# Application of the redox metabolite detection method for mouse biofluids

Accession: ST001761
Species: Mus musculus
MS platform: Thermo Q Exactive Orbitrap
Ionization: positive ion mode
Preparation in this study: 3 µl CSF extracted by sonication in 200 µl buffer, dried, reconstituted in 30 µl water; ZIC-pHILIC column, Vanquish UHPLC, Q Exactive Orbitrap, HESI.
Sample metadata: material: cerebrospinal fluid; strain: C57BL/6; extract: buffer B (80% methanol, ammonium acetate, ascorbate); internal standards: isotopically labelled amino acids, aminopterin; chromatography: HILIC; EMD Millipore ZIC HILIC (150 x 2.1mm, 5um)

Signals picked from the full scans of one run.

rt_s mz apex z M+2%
420 425.287 1.9e4 - -
420 198.124 1.5e4 - -
422 243.170 9.5e4 - -
422 72.081 7.6e4 - -
422 262.091 3.8e4 - -
422 186.944 3.7e4 - -
422 214.082 3.4e4 - -
422 307.113 3.3e4 - -
422 329.095 3.3e4 - -
422 229.199 3.1e4 - -
422 127.112 3.0e4 - -
422 185.154 2.4e4 - -
422 180.110 2.2e4 - -
422 159.065 2.2e4 - -
422 319.078 2.1e4 - -
422 268.190 1.9e4 - -
422 143.118 1.9e4 - -
422 232.042 1.6e4 - -
423 240.109 5.5e4 - -
423 74.098 4.9e4 - -
423 240.078 4.0e4 - -
423 123.097 3.4e4 - -
423 278.247 3.2e4 - -
423 277.179 3.0e4 - -
423 527.434 2.5e4 - -
423 400.887 2.4e4 - -
423 201.087 2.2e4 - -
423 329.159 2.0e4 - -
425 145.024 8.5e4 - -
425 172.141 2.6e4 - -
425 128.071 2.6e4 - -
425 181.122 2.4e4 - -
425 118.050 2.2e4 - -
426 129.102 3.3e4 - -
426 903.818 2.1e4 - -
426 227.200 1.8e4 - -
428 316.188 1.9e4 - -
429 221.110 9.3e4 - -
429 334.338 3.1e4 - -
429 247.226 2.9e4 - -
429 157.122 2.7e4 - -
429 214.032 2.5e4 - -
429 257.186 2.2e4 - -
429 288.253 2.2e4 - -
431 261.108 8.5e4 - -
431 421.321 4.5e4 - -
431 557.246 4.1e4 - -
431 206.955 3.5e4 - -
431 280.104 3.4e4 - -
431 142.969 2.9e4 - -
431 280.162 2.9e4 - -
431 75.093 2.5e4 - -
431 279.180 2.3e4 - -
432 189.073 9.5e4 - -
432 226.000 3.7e4 - -
432 125.038 3.1e4 - -
432 99.055 2.5e4 - -
432 262.143 2.0e4 - -
432 294.263 1.8e4 - -
432 131.107 1.7e4 - -
434 170.117 2.6e4 - -
434 190.978 2.3e4 - -
434 686.200 2.2e4 - -
434 254.175 2.0e4 - -
435 382.980 3.3e4 - -
435 300.988 3.2e4 - -
435 256.962 2.2e4 - -
435 314.015 2.1e4 - -
437 155.154 5.9e4 - -
437 210.022 3.5e4 - -
437 549.412 3.3e4 - -
437 298.038 2.7e4 - -
437 253.975 2.3e4 - -
437 473.102 1.9e4 - -
437 490.401 1.8e4 - -
438 254.971 9.4e4 - -
438 172.980 8.7e4 - -
438 354.102 8.2e4 - -
438 422.195 7.2e4 - -
438 493.350 6.3e4 - -
438 521.381 6.1e4 - -
438 477.397 3.6e4 - -
438 376.084 3.5e4 - -
438 600.467 3.0e4 - -
438 242.029 2.9e4 - -
438 273.253 2.8e4 - -
438 300.201 2.6e4 - -
438 346.310 2.5e4 - -
438 160.120 2.5e4 - -
438 173.119 2.5e4 - -
438 407.015 2.4e4 - -
438 405.299 2.4e4 - -
438 355.116 2.4e4 - -
438 322.258 2.3e4 - -
438 425.363 2.3e4 - -
438 141.139 2.3e4 - -
438 537.355 2.3e4 - -
438 483.408 2.2e4 - -
438 180.087 2.2e4 - -
438 352.305 2.2e4 - -
